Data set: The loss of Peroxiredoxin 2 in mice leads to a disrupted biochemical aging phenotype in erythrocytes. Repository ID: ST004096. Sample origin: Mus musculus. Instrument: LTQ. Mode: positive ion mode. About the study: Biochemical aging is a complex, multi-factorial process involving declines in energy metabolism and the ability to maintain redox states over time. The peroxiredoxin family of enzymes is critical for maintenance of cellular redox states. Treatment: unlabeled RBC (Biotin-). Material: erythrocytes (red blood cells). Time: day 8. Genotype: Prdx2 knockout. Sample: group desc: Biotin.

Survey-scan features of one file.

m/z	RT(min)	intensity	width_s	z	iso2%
940.5	6.01	2.2e4	3	-	-
505.3	6.01	1.9e4	2	-	-
542.5	6.01	1.7e4	5	-	-
666.3	6.01	1.5e4	4	-	-
530.5	6.01	1.1e4	3	-	-
821.4	6.02	6.0e4	2	-	-
851.4	6.02	4.9e4	2	-	-
503.2	6.02	4.8e4	3	-	-
416.3	6.02	3.9e4	3	-	-
459.1	6.02	3.6e4	2	-	-
407.0	6.02	3.1e4	5	-	-
424.1	6.02	2.4e4	3	-	-
610.1	6.02	1.6e4	3	-	-
523.0	6.02	2.8e4	3	-	-
517.5	6.02	2.6e4	3	-	-
798.7	6.02	2.4e4	3	-	-
864.4	6.02	2.3e4	3	-	-
481.4	6.02	1.6e4	3	-	-
714.3	6.02	1.3e4	4	-	-
137.2	6.02	1.2e4	13	-	-
431.4	6.03	3.6e4	3	-	-
437.1	6.03	3.3e4	4	-	-
740.6	6.03	2.4e4	2	-	-
642.6	6.03	2.1e4	3	-	-
365.5	6.03	1.9e4	3	-	-
387.4	6.03	1.8e4	10	-	-
671.9	6.03	1.8e4	6	-	-
475.6	6.03	1.8e4	2	-	-
625.7	6.03	1.7e4	5	-	-
491.7	6.03	1.5e4	5	-	-
845.3	6.03	1.5e4	4	-	-
830.2	6.03	5.0e4	4	-	-
822.7	6.03	4.5e4	4	1	-
433.3	6.03	4.4e4	3	-	-
428.1	6.03	3.9e4	2	-	-
837.7	6.03	3.6e4	11	-	-
843.7	6.03	2.4e4	5	-	-
402.3	6.03	1.6e4	6	-	-
311.3	6.03	1.3e4	5	-	-
792.9	6.03	1.2e4	3	-	-
118.1	6.03	1.2e4	2	-	-
331.3	6.03	1.2e4	3	-	-
716.7	6.04	3.7e4	5	-	-
742.4	6.04	3.2e4	7	-	-
449.8	6.04	2.9e4	3	-	-
720.4	6.04	2.1e4	2	-	-
322.4	6.04	1.1e4	2	-	-
380.2	6.04	1.1e4	4	-	-
843.0	6.05	3.5e4	5	-	-
837.4	6.05	3.0e4	4	-	-
477.8	6.05	2.4e4	3	-	-
327.4	6.05	1.9e4	6	-	-
887.6	6.05	1.9e4	4	-	-
154.4	6.05	1.7e4	3	-	-
448.3	6.05	1.2e4	2	-	-
683.4	6.05	1.1e4	3	-	-
129.1	6.06	4.7e4	7	-	-
133.1	6.06	3.5e4	4	-	-
436.2	6.06	3.3e4	3	-	-
744.3	6.06	2.8e4	3	-	-
722.4	6.06	2.3e4	6	-	-
533.4	6.06	1.8e4	2	-	-
364.4	6.06	1.8e4	4	-	-
404.6	6.06	1.7e4	2	-	-
861.0	6.06	1.7e4	5	1	-
348.2	6.06	1.6e4	6	-	-
954.6	6.06	1.6e4	2	-	-
282.2	6.06	1.6e4	1	-	-
679.6	6.06	1.2e4	5	-	-
414.3	6.06	2.7e4	4	-	-
856.2	6.06	2.3e4	4	-	-
664.4	6.06	1.6e4	6	-	-
266.2	6.06	1.3e4	3	-	-
486.3	6.06	1.1e4	5	-	-
160.3	6.07	2.8e4	3	-	-
838.7	6.07	2.7e4	2	-	-
833.5	6.07	2.7e4	10	-	-
853.9	6.07	2.5e4	3	-	-
405.0	6.07	2.3e4	5	-	-
304.2	6.07	2.0e4	5	-	-
721.4	6.07	1.9e4	3	-	-
134.2	6.07	1.8e4	7	-	-
159.2	6.07	1.8e4	10	-	-
452.7	6.07	1.8e4	3	-	-
650.4	6.07	1.7e4	11	-	-
367.1	6.07	1.5e4	6	-	-
252.3	6.07	1.2e4	3	-	-
698.4	6.08	3.7e4	5	1	-
582.2	6.08	2.8e4	4	1	-
157.2	6.08	2.7e4	7	-	-
904.5	6.08	2.6e4	4	-	-
821.8	6.08	2.3e4	5	-	-
743.3	6.08	1.9e4	8	-	-
844.5	6.08	1.9e4	4	-	-
158.2	6.08	1.8e4	8	-	-
547.4	6.08	1.8e4	4	-	-
366.4	6.08	1.7e4	2	-	-
983.6	6.08	1.6e4	2	-	-
640.5	6.08	1.5e4	6	-	-
258.1	6.08	1.5e4	9	-	-
242.1	6.08	1.2e4	3	-	-
890.4	6.08	1.2e4	3	-	-
260.2	6.08	1.1e4	8	-	-
435.5	6.08	6.3e4	2	-	-
280.1	6.08	3.9e4	6	-	-
496.1	6.08	3.4e4	2	-	-
232.0	6.08	3.2e4	7	-	-
268.1	6.08	2.9e4	8	-	-
432.6	6.08	2.9e4	2	-	-
406.1	6.08	2.7e4	5	-	-
893.3	6.08	2.6e4	4	-	-
240.1	6.08	2.5e4	7	-	-
300.1	6.08	2.5e4	5	-	-
782.6	6.08	2.4e4	5	-	-
233.1	6.08	2.3e4	2	-	-
519.4	6.08	2.3e4	3	-	-
507.2	6.08	1.9e4	4	-	-
917.5	6.08	1.9e4	5	-	-
344.0	6.08	1.8e4	15	-	-
244.1	6.08	1.7e4	7	-	-
673.7	6.08	1.6e4	4	-	-
529.3	6.08	1.6e4	5	-	-
243.2	6.08	1.4e4	7	-	-
457.2	6.08	1.4e4	4	-	-
369.4	6.08	1.4e4	3	-	-
656.3	6.08	1.4e4	5	-	-
238.2	6.08	1.3e4	8	-	-
561.4	6.08	1.3e4	3	-	-
467.2	6.08	1.1e4	4	-	-
390.4	6.09	5.2e4	4	-	-
648.3	6.09	4.5e4	3	1	-
445.4	6.09	4.2e4	2	-	-
489.4	6.09	2.9e4	7	-	-
824.5	6.09	2.9e4	6	-	-
393.2	6.09	2.8e4	6	-	-
872.1	6.09	2.5e4	7	1	-
306.3	6.09	2.5e4	3	-	-
388.2	6.09	2.4e4	7	-	-
869.6	6.09	2.4e4	14	-	-
661.6	6.09	2.3e4	3	-	-
902.6	6.09	2.3e4	3	-	-
849.3	6.09	2.3e4	3	-	-
319.9	6.09	2.2e4	6	-	-
423.8	6.09	2.1e4	4	-	-
840.5	6.09	2.0e4	4	-	-
501.8	6.09	2.0e4	3	-	-
862.4	6.09	1.7e4	4	-	-
372.1	6.09	1.7e4	2	-	-
458.5	6.09	1.6e4	5	-	-
451.1	6.09	1.6e4	4	-	-
927.5	6.09	1.4e4	4	-	-
288.1	6.09	1.4e4	6	-	-
653.7	6.09	1.2e4	4	-	-
105.1	6.09	1.1e4	13	-	-
738.3	6.10	6.5e4	3	1	-
646.6	6.10	4.7e4	4	-	-
436.8	6.10	3.7e4	2	-	-
900.4	6.10	3.5e4	4	1	-
424.1	6.10	3.4e4	4	-	-
382.2	6.10	3.3e4	6	-	-
842.4	6.10	3.1e4	4	-	-
331.8	6.10	3.0e4	5	-	-
747.5	6.10	3.0e4	4	1	-
450.1	6.10	2.9e4	5	-	-
490.4	6.10	2.6e4	4	-	-
468.0	6.10	2.6e4	3	-	-
839.6	6.10	2.4e4	3	-	-
852.7	6.10	2.4e4	4	-	-
527.4	6.10	2.2e4	3	-	-
322.0	6.10	2.0e4	5	-	-
317.8	6.10	2.0e4	6	-	-
506.3	6.10	2.0e4	3	-	-
665.9	6.10	2.0e4	7	-	-
516.8	6.10	1.8e4	2	-	-
921.4	6.10	1.8e4	3	-	-
866.3	6.10	1.7e4	7	-	-
549.3	6.10	1.6e4	4	-	-
663.5	6.10	1.6e4	4	-	-
971.2	6.10	1.6e4	4	-	-
998.3	6.10	1.5e4	2	-	-
526.1	6.10	1.5e4	7	-	-
912.1	6.10	1.4e4	5	1	-
855.6	6.10	1.2e4	3	-	-
923.3	6.10	1.2e4	8	-	-
651.5	6.10	1.1e4	4	-	-
876.5	6.10	6.2e4	6	1	-
647.0	6.10	5.0e4	3	-	-
608.1	6.10	4.2e4	4	-	-
194.2	6.10	4.0e4	4	-	-
609.2	6.10	3.5e4	3	-	-
189.0	6.10	3.4e4	10	-	-
820.0	6.10	3.3e4	2	-	-
850.5	6.10	2.8e4	3	-	-
333.9	6.10	2.2e4	5	-	-
853.5	6.10	2.2e4	2	-	-
230.1	6.10	1.9e4	4	-	-
510.2	6.10	1.9e4	8	-	-
920.3	6.10	1.8e4	5	-	-
491.2	6.10	1.8e4	9	-	-
645.8	6.10	1.8e4	5	-	-
